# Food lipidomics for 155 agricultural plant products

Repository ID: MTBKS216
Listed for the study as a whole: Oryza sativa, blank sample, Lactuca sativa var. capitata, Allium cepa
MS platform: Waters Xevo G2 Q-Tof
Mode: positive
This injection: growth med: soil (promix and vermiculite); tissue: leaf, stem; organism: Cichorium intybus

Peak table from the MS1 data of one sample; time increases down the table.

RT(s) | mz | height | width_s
573 | 171.142 | 7.1e2 | 1
573 | 689.499 | 4.4e2 | 2
573 | 111.093 | 4.5e2 | 2
573 | 183.149 | 4.0e2 | 2
573 | 1078.029 | 3.2e2 | 4
573 | 114.089 | 3.2e2 | 4
573 | 909.642 | 8.9e2 | 5
573 | 188.959 | 8.1e2 | 2
573 | 207.161 | 3.1e2 | 1
574 | 968.867 | 3.6e2 | 4
574 | 872.558 | 9.2e2 | 3
574 | 758.580 | 4.6e2 | 4
575 | 688.495 | 7.3e2 | 7
575 | 169.129 | 6.5e2 | 2
575 | 712.495 | 9.1e2 | 6
575 | 719.473 | 6.6e2 | 1
575 | 171.149 | 3.3e2 | 2
575 | 756.559 | 3.2e2 | 2
575 | 409.387 | 1.4e3 | 3
575 | 536.440 | 7.4e2 | 3
575 | 859.798 | 4.4e2 | 3
575 | 893.559 | 3.6e2 | 3
576 | 279.161 | 4.8e2 | 2
576 | 118.083 | 4.3e2 | 1
576 | 111.089 | 3.7e2 | 1
576 | 170.129 | 1.1e3 | 8
576 | 716.508 | 4.6e2 | 1
576 | 957.887 | 4.4e2 | 3
576 | 831.738 | 5.5e2 | 2
576 | 899.819 | 4.7e2 | 2
576 | 537.444 | 4.6e2 | 3
576 | 756.567 | 4.2e2 | 3
576 | 907.513 | 4.1e2 | 2
576 | 829.711 | 3.3e2 | 3
576 | 712.486 | 9.8e2 | 3
576 | 730.491 | 4.0e2 | 2
576 | 782.562 | 3.8e2 | 2
576 | 713.516 | 3.3e2 | 1
577 | 1049.939 | 3.2e2 | 3
577 | 695.461 | 7.5e2 | 4
577 | 691.504 | 7.1e2 | 2
577 | 392.288 | 3.7e2 | 6
577 | 553.437 | 3.2e2 | 2
577 | 872.586 | 8.6e2 | 12
577 | 188.957 | 7.6e2 | 8
577 | 893.542 | 6.4e2 | 13
577 | 957.874 | 5.2e2 | 2
578 | 714.513 | 1.4e3 | 3
578 | 831.727 | 4.3e2 | 2
578 | 893.556 | 4.2e2 | 3
578 | 696.658 | 4.0e2 | 2
578 | 1048.929 | 6.8e2 | 5
578 | 898.833 | 1.1e3 | 3
578 | 409.382 | 9.6e2 | 2
578 | 692.523 | 6.8e2 | 1
578 | 856.815 | 4.5e2 | 2
578 | 713.505 | 3.9e2 | 3
578 | 716.532 | 5.0e2 | 3
578 | 956.856 | 4.0e2 | 2
578 | 1459.993 | 3.7e2 | 2
579 | 830.715 | 8.8e2 | 1
579 | 710.479 | 4.9e2 | 1
579 | 1433.080 | 4.3e2 | 2
579 | 697.484 | 3.5e2 | 2
579 | 167.035 | 3.3e2 | 10
579 | 818.776 | 6.4e2 | 4
579 | 536.431 | 6.2e2 | 6
579 | 410.392 | 4.3e2 | 5
579 | 171.147 | 3.3e2 | 2
579 | 871.581 | 1.4e3 | 6
579 | 872.557 | 7.1e2 | 4
579 | 111.090 | 3.7e2 | 4
580 | 830.724 | 4.0e2 | 3
580 | 672.695 | 3.8e2 | 4
580 | 575.499 | 3.8e2 | 2
580 | 689.698 | 1.5e3 | 4
581 | 1137.960 | 5.2e2 | 2
581 | 858.807 | 3.5e2 | 6
581 | 1049.900 | 7.7e2 | 4
581 | 139.127 | 6.6e2 | 3
581 | 691.526 | 5.3e2 | 5
581 | 1150.976 | 3.4e2 | 2
581 | 1007.884 | 3.3e2 | 3
581 | 718.527 | 3.1e2 | 4
582 | 1137.975 | 6.1e2 | 5
582 | 1513.045 | 3.6e2 | 4
582 | 871.561 | 8.9e2 | 3
582 | 758.561 | 5.5e2 | 5
583 | 149.931 | 9.4e2 | 14
583 | 1026.837 | 6.0e2 | 6
583 | 1136.956 | 4.7e2 | 8
583 | 1034.912 | 3.9e2 | 5
583 | 730.485 | 3.9e2 | 3
583 | 1111.764 | 1.2e3 | 6
583 | 1109.742 | 1.2e3 | 6
583 | 1048.909 | 9.5e2 | 7
583 | 190.958 | 7.6e2 | 15
583 | 712.501 | 6.6e2 | 2
583 | 999.697 | 5.8e2 | 4
583 | 872.613 | 5.6e2 | 6
583 | 1025.813 | 4.1e2 | 6
584 | 747.602 | 1.4e3 | 10
584 | 1111.750 | 8.3e2 | 9
584 | 695.462 | 6.8e2 | 3
584 | 950.863 | 5.9e2 | 6
584 | 1046.897 | 5.1e2 | 6
584 | 199.166 | 4.8e2 | 4
584 | 1025.871 | 4.2e2 | 6
585 | 714.509 | 1.5e3 | 6
585 | 188.961 | 5.2e2 | 6
585 | 998.681 | 4.3e2 | 5
585 | 719.451 | 3.9e2 | 3
585 | 536.438 | 7.7e2 | 2
585 | 1049.923 | 4.3e2 | 4
585 | 693.454 | 3.7e2 | 3
585 | 713.471 | 3.3e2 | 5
585 | 575.522 | 3.1e2 | 3
586 | 949.850 | 7.1e2 | 6
586 | 716.519 | 5.2e2 | 6
586 | 1512.984 | 3.4e2 | 4
586 | 1024.884 | 3.4e2 | 8
586 | 129.104 | 3.2e2 | 4
586 | 716.530 | 5.4e2 | 5
586 | 691.516 | 5.4e2 | 3
586 | 1064.941 | 3.6e2 | 3
586 | 599.504 | 3.2e2 | 5
586 | 1150.993 | 3.1e2 | 6
587 | 1136.974 | 4.9e2 | 4
588 | 982.851 | 4.0e2 | 6
588 | 983.901 | 9.5e2 | 5
589 | 714.504 | 1.6e3 | 4
589 | 748.609 | 5.1e2 | 3
589 | 695.477 | 3.4e2 | 7
589 | 1428.995 | 3.2e2 | 5
590 | 666.710 | 9.2e2 | 3
590 | 893.525 | 5.7e2 | 4
590 | 758.566 | 4.3e2 | 4
590 | 713.495 | 4.1e2 | 8
590 | 1438.037 | 3.6e2 | 2
590 | 688.492 | 7.0e2 | 1
590 | 712.464 | 5.2e2 | 4
590 | 1063.943 | 3.5e2 | 2
591 | 712.501 | 7.0e2 | 3
591 | 129.101 | 5.5e2 | 2
591 | 575.499 | 4.5e2 | 2
591 | 806.795 | 7.8e2 | 3
591 | 118.084 | 4.4e2 | 2
591 | 873.576 | 3.2e2 | 3
591 | 697.470 | 4.9e2 | 4
591 | 392.289 | 4.0e2 | 5
591 | 1438.007 | 3.9e2 | 4
592 | 712.490 | 1.2e3 | 3
592 | 691.506 | 8.9e2 | 4
592 | 149.929 | 7.9e2 | 2
592 | 1023.867 | 6.0e2 | 2
592 | 423.388 | 3.2e2 | 2
592 | 190.954 | 6.7e2 | 4
592 | 666.723 | 7.4e2 | 2
592 | 715.495 | 6.1e2 | 2
592 | 872.571 | 6.8e2 | 1
592 | 279.161 | 4.8e2 | 2
592 | 673.480 | 3.9e2 | 3
592 | 692.519 | 3.3e2 | 6
593 | 183.146 | 4.3e2 | 4
593 | 1429.994 | 3.5e2 | 2
593 | 697.674 | 3.3e2 | 3
593 | 783.570 | 3.3e2 | 1
593 | 397.380 | 1.2e3 | 6
593 | 1062.922 | 5.4e2 | 2
593 | 689.499 | 4.3e2 | 3
593 | 171.149 | 3.7e2 | 12
593 | 720.475 | 4.0e2 | 2
593 | 167.033 | 3.6e2 | 3
593 | 847.804 | 3.6e2 | 5
593 | 846.823 | 3.4e2 | 2
594 | 714.512 | 1.4e3 | 2
594 | 149.024 | 6.8e2 | 3
594 | 111.092 | 5.6e2 | 3
594 | 859.833 | 4.2e2 | 2
594 | 907.512 | 4.2e2 | 2
594 | 536.433 | 7.0e2 | 3
594 | 169.134 | 6.1e2 | 3
594 | 392.278 | 5.2e2 | 3
594 | 696.670 | 4.8e2 | 4
594 | 900.830 | 4.4e2 | 1
594 | 696.656 | 5.1e2 | 3
594 | 1512.018 | 4.9e2 | 3
594 | 717.443 | 4.1e2 | 3
594 | 912.853 | 4.1e2 | 2
594 | 1501.387 | 3.5e2 | 3
594 | 688.490 | 9.8e2 | 2
595 | 806.780 | 3.3e2 | 1
595 | 1390.300 | 3.4e2 | 1
595 | 338.339 | 3.4e2 | 3
595 | 782.564 | 3.3e2 | 4
595 | 910.852 | 8.8e2 | 2
595 | 409.383 | 7.0e2 | 2
595 | 1500.400 | 3.2e2 | 3
595 | 1021.889 | 1.1e3 | 3
595 | 712.453 | 4.8e2 | 1
